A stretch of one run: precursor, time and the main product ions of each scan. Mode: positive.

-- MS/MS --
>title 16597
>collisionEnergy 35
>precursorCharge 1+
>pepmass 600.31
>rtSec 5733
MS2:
1. 514.3188, 100
2. 366.2527, 86
3. 515.4446, 31
4. 367.3611, 26
5. 429.2247, 14
6. 486.4548, 13
7. 496.3204, 10
8. 428.4226, 10
9. 401.4343, 9
10. 451.3360, 9
11. 392.2784, 9
12. 411.1598, 7
13. 383.4337, 6
14. 400.7703, 6
15. 385.2242, 6
16. 485.8314, 5
17. 393.2031, 5
18. 487.3982, 5
19. 251.2888, 4
20. 477.3961, 4
21. 452.3080, 4
22. 391.3190, 3
23. 374.1999, 3

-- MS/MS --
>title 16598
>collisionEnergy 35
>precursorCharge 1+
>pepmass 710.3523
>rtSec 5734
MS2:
1. 599.3292, 100

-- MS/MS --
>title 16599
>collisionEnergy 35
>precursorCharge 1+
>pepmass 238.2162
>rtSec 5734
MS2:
1. 85.9350, 100
2. 152.9786, 53
3. 82.9110, 11
4. 111.9660, 10
5. 107.0307, 8
6. 207.1888, 8
7. 135.1381, 5
8. 96.9115, 5
9. 219.9018, 4
10. 84.0008, 3

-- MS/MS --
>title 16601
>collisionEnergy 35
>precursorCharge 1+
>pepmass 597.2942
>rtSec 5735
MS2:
1. 513.2776, 100
2. 514.2884, 47
3. 366.2435, 41
4. 512.2424, 13
5. 428.2197, 13
6. 251.2294, 12
7. 252.1613, 10
8. 485.3006, 8
9. 486.2902, 8
10. 392.2545, 7
11. 401.2497, 7
12. 451.3693, 6
13. 391.1477, 5
14. 429.2154, 5
15. 339.2535, 4
16. 338.1647, 4
17. 383.3392, 3
18. 427.1615, 3
19. 313.3098, 3
20. 476.3945, 3

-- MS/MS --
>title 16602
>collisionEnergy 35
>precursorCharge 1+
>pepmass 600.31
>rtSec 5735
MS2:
1. 366.2867, 100
2. 514.3130, 96
3. 515.3071, 24
4. 367.2524, 22
5. 486.3282, 18
6. 392.2605, 17
7. 513.4982, 16
8. 429.2834, 15
9. 401.1702, 14
10. 451.3370, 12
11. 383.2121, 8
12. 393.2859, 6
13. 251.1026, 6
14. 496.3137, 6
15. 487.3690, 6
16. 411.2172, 6
17. 252.2301, 4
18. 452.4456, 4
19. 402.2226, 4

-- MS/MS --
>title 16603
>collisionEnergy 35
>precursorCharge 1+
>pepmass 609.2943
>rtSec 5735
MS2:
1. 524.2410, 100
2. 538.3564, 83
3. 453.1348, 19
4. 461.4402, 16
5. 237.1456, 10
6. 376.2300, 10
7. 390.1729, 9
8. 496.3199, 9
9. 425.2571, 9
10. 227.0872, 8
11. 298.3257, 8
12. 312.2206, 7
13. 510.4435, 5
14. 590.7830, 3

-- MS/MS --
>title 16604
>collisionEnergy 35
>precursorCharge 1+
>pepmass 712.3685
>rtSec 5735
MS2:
1. 599.3546, 100

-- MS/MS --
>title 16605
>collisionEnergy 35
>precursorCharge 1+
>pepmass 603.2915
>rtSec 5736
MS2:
1. 361.3297, 100
2. 269.2542, 60
3. 585.5722, 41
4. 317.1031, 17
5. 441.2664, 9
6. 368.3152, 9
7. 367.1884, 8
8. 584.8171, 6
9. 489.4435, 6
10. 335.1723, 6
11. 515.9808, 6
12. 369.1913, 6
13. 517.1592, 5
14. 298.9635, 5
15. 567.3499, 4
16. 533.7239, 3
17. 343.1152, 3
18. 259.2867, 3
19. 413.4987, 3

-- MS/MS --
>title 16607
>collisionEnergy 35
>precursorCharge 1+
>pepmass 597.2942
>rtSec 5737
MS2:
1. 513.3056, 100
2. 366.2523, 72
3. 514.3599, 65
4. 512.3161, 19
5. 251.1912, 15
6. 485.2925, 13
7. 428.2224, 13
8. 486.4021, 12
9. 392.2621, 12
10. 252.1455, 9
11. 401.2513, 8
12. 338.2371, 7
13. 496.3452, 7
14. 429.1713, 6
15. 451.4831, 6
16. 391.3318, 5
17. 383.2490, 5
18. 400.3181, 5
19. 427.2497, 4
20. 515.4368, 4
21. 339.2701, 3
22. 313.3069, 3
23. 450.2962, 3

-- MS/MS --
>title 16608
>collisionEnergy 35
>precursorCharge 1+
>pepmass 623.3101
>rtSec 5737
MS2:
1. 538.3101, 100
2. 312.2460, 27
3. 510.3052, 24
4. 453.1711, 12
5. 227.1656, 8
6. 425.3113, 6
7. 364.2808, 5
8. 494.3489, 4
9. 501.4377, 3

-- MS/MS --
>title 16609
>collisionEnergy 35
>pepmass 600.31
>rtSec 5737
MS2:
1. 366.2750, 100
2. 514.3183, 71
3. 515.2276, 22
4. 367.3146, 18
5. 486.2514, 17
6. 401.1677, 14
7. 451.3564, 13
8. 392.3044, 13
9. 429.2805, 9
10. 513.5795, 8
11. 487.2625, 6
12. 383.3283, 6
13. 411.1945, 5
14. 496.4236, 5
15. 393.3047, 4
16. 452.3082, 4
17. 251.2419, 4
18. 385.3638, 4
19. 430.1607, 3
20. 402.3052, 3
21. 279.2442, 3

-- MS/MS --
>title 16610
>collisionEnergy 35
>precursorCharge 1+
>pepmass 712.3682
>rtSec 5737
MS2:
1. 599.3596, 100

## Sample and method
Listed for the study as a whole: food metagenome, blank sample
Instrument: LTQ-FT (Thermo Fisher Scientific)
This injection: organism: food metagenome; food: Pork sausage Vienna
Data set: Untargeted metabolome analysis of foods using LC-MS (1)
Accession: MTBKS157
